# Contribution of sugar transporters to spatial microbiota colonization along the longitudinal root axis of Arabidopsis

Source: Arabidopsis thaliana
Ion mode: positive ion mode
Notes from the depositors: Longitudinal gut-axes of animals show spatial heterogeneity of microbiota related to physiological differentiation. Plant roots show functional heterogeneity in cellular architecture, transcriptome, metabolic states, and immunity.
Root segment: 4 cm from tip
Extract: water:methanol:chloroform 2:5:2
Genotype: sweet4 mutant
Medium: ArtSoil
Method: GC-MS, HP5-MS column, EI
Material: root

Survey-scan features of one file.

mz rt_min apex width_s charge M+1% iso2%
207.0 5.39 1.5e4 2 1 20 15
221.1 5.39 1.5e5 1 1 23 12
263.1 5.39 3.8e4 1 1 28 -
265.0 5.39 1.7e4 1 1 26 21
205.0 5.39 1.5e4 1 1 23 -
132.1 5.46 3.1e4 2 - - -
71.1 5.50 2.6e4 1 - - -
85.1 5.50 2.1e4 1 - - -
113.0 5.55 3.6e4 1 1 11 -
281.0 5.62 3.2e4 1 1 28 19
71.1 5.74 2.7e4 2 - - -
70.1 5.74 1.2e4 2 - - -
102.1 5.81 3.4e4 4 - - -
131.1 5.86 6.6e4 2 - - -
152.0 5.93 2.2e5 1 1 14 4
166.1 5.93 3.2e4 1 - - -
167.0 5.93 2.6e4 1 1 20 5
207.0 5.96 2.0e5 1 1 22 13
295.1 5.96 5.8e4 1 1 30 17
191.0 5.96 1.3e4 1 1 18 -
71.1 6.13 3.5e4 2 - - -
85.1 6.13 2.5e4 2 - - -
207.0 6.16 3.5e5 1 1 21 13
295.1 6.16 9.8e4 1 1 30 17
191.0 6.16 1.9e4 1 1 21 -
199.0 6.16 5.9e4 1 1 13 4
71.1 6.19 1.4e4 2 - - -
117.1 6.20 1.2e5 1 1 14 6
190.1 6.20 3.2e4 1 - - -
191.1 6.21 3.3e4 1 1 24 9
133.0 6.21 1.4e4 2 - - -
219.1 6.21 1.3e4 1 1 21 11
173.1 6.30 2.2e4 1 1 14 -
177.1 6.36 1.2e4 1 1 19 9
201.1 6.45 1.4e4 1 1 21 5
201.1 6.61 5.9e4 1 1 15 5
83.1 6.61 2.0e4 2 - - -
145.0 6.61 1.3e4 1 - - -
71.1 6.62 1.8e4 2 - - -
187.1 6.67 1.9e4 1 1 20 6
103.0 6.67 1.8e4 2 - - -
116.1 6.68 1.5e5 1 1 14 7
102.1 6.86 2.4e4 1 - - -
83.1 6.87 4.2e4 1 1 11 -
82.1 6.87 1.8e4 1 - - -
126.0 6.87 1.7e4 2 - - -
96.1 6.87 1.4e4 1 - - -
169.1 6.87 4.4e4 1 1 11 -
154.1 6.87 4.3e4 1 - - -
97.1 6.87 4.1e4 1 1 11 5
87.1 6.87 2.4e4 1 - - -
139.1 6.87 1.8e4 1 1 19 -
122.1 6.87 1.3e4 1 - - -
281.0 6.91 2.6e4 1 1 30 18
97.1 6.93 3.8e4 1 1 14 -
82.1 6.93 1.6e4 1 - - -
83.1 6.94 4.4e4 1 - - -
169.1 6.94 4.2e4 1 1 11 -
154.1 6.94 4.0e4 1 1 11 -
87.0 6.94 2.0e4 2 - - -
126.1 6.94 1.8e4 2 - - -
139.1 6.94 1.7e4 1 - - -
96.1 6.94 1.3e4 2 - - -
84.1 6.98 7.4e4 2 1 8 -
265.1 6.99 4.9e4 2 1 17 6
226.1 6.99 3.6e4 1 1 16 5
183.1 6.99 3.5e4 2 - - -
142.1 6.99 1.8e4 2 - - -
211.1 6.99 1.8e4 1 - - -
152.0 7.07 7.4e4 2 1 15 5
167.1 7.07 2.5e4 2 1 16 5
147.1 7.12 3.7e6 2 1 17 8
73.1 7.12 2.3e6 2 1 10 11
133.0 7.12 1.2e6 1 1 17 8
146.1 7.12 5.2e5 1 - - -
160.0 7.12 3.1e5 1 1 16 26
86.0 7.12 3.0e5 2 1 13 15
100.0 7.12 2.8e5 2 1 12 18
72.0 7.12 2.6e5 2 - - -
89.0 7.12 2.3e5 2 1 9 5
131.0 7.12 2.2e5 2 - - -
103.0 7.12 1.9e5 2 1 13 14
190.1 7.12 1.5e5 1 1 20 9
117.0 7.12 8.2e4 2 - - -
132.0 7.12 7.7e4 2 - - -
119.0 7.12 6.8e4 2 1 14 9
163.0 7.12 6.2e4 1 1 21 9
70.0 7.12 6.1e4 2 - - -
66.0 7.12 3.9e4 2 - - -
115.0 7.12 3.8e4 2 - - -
118.0 7.12 3.0e4 2 - - -
61.0 7.12 2.3e4 2 1 6 -
175.0 7.12 2.3e4 2 - - -
144.0 7.12 2.0e4 1 - - -
71.1 7.12 2.0e4 2 - - -
158.0 7.12 1.5e4 1 - - -
220.1 7.12 9.0e5 1 1 18 9
235.1 7.12 8.8e5 1 1 19 9
205.1 7.12 1.6e5 1 1 18 10
174.0 7.12 1.0e5 1 - - -
